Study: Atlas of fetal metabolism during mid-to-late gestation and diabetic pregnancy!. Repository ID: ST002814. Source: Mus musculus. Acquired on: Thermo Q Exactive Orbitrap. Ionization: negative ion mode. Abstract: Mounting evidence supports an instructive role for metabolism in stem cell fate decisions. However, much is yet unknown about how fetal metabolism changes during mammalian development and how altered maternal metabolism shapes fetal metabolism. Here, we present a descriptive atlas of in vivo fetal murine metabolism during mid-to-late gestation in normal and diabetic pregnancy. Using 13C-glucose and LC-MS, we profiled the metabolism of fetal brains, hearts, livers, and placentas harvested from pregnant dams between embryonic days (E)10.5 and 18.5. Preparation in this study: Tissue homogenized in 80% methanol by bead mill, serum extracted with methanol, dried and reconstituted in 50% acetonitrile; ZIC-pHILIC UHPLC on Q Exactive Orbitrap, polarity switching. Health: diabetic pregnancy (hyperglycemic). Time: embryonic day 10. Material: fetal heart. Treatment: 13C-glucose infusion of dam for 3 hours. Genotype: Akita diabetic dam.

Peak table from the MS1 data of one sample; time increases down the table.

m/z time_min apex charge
182.9562 6.04 5.4e4 -
114.0671 6.04 4.6e4 -
405.1032 6.04 3.9e4 -
300.0384 6.04 3.1e4 -
215.1023 6.04 3.0e4 -
594.2084 6.04 2.9e4 -
226.0709 6.04 2.9e4 -
145.0603 6.04 2.6e4 -
175.0712 6.04 2.6e4 -
258.1815 6.04 2.6e4 -
218.0212 6.04 2.5e4 -
220.0238 6.04 2.3e4 -
215.0462 6.04 2.2e4 -
270.0645 6.04 2.2e4 -
188.0089 6.04 2.0e4 -
224.0302 6.04 1.9e4 -
300.0246 6.04 1.7e4 -
369.1103 6.04 1.5e4 -
215.0913 6.10 1.5e5 1
171.9987 6.10 8.3e4 -
122.9660 6.10 3.6e4 -
173.0190 6.10 3.4e4 -
110.0344 6.10 2.6e4 -
172.9567 6.10 2.4e4 -
259.1179 6.10 2.2e4 -
399.0948 6.10 2.2e4 -
138.0294 6.10 2.0e4 -
206.0308 6.10 1.9e4 -
112.0389 6.10 1.8e4 -
188.9380 6.10 1.7e4 -
128.0087 6.15 2.3e5 -
436.1208 6.15 9.8e4 -
155.0195 6.15 6.7e4 -
131.0447 6.15 6.1e4 -
154.0131 6.15 4.9e4 -
141.0654 6.15 2.6e4 -
552.2579 6.15 2.5e4 -
304.0795 6.15 2.4e4 -
308.0565 6.15 2.0e4 -
174.0760 6.15 1.9e4 -
193.0706 6.15 1.8e4 -
224.0818 6.15 1.6e4 -
184.9682 6.15 1.3e4 -
252.1080 6.20 1.7e5 -
341.1705 6.20 1.6e5 -
185.0805 6.20 1.3e5 -
417.1506 6.20 1.1e5 -
120.0651 6.20 1.1e5 -
277.0854 6.20 8.8e4 -
88.0389 6.20 6.8e4 -
263.1128 6.20 5.9e4 -
323.0972 6.20 5.2e4 -
363.1526 6.20 4.9e4 -
336.0593 6.20 4.5e4 -
339.1908 6.20 4.4e4 -
144.9740 6.20 4.1e4 -
203.1025 6.20 3.2e4 -
264.0889 6.20 3.1e4 -
386.1292 6.20 3.0e4 -
295.0832 6.20 2.8e4 -
159.0761 6.20 2.3e4 -
211.0384 6.20 2.2e4 -
241.0934 6.20 2.0e4 -
229.0472 6.26 2.1e5 1
164.0373 6.26 2.0e5 -
220.1179 6.26 1.4e5 -
362.0765 6.26 1.2e5 -
137.0351 6.26 1.0e5 -
99.0436 6.26 8.9e4 -
158.1172 6.26 8.5e4 -
327.1584 6.26 6.3e4 -
169.0491 6.26 6.0e4 -
180.5339 6.26 5.9e4 -
141.0154 6.26 5.7e4 -
299.0724 6.26 5.1e4 -
182.8976 6.26 4.6e4 -
135.0228 6.26 4.5e4 -
185.0054 6.26 4.4e4 -
134.9869 6.26 3.2e4 -
160.0964 6.26 3.1e4 -
262.1290 6.26 2.2e4 -
120.9929 6.26 2.2e4 -
474.2073 6.26 2.1e4 -
290.0679 6.26 2.1e4 -
83.0123 6.26 2.1e4 -
224.9981 6.26 2.0e4 -
158.0445 6.26 1.9e4 -
122.0232 6.26 1.8e4 -
372.1135 6.31 2.5e5 1
90.9698 6.31 5.2e4 -
416.1397 6.31 5.1e4 -
206.1020 6.31 1.6e4 -
254.0885 6.31 1.4e4 -
315.0921 6.37 8.3e4 -
323.0779 6.37 5.8e4 -
370.0978 6.37 3.4e4 -
279.0518 6.37 2.5e4 -
205.0704 6.42 1.4e5 -
400.1080 6.42 5.6e4 -
182.0444 6.42 2.1e4 -
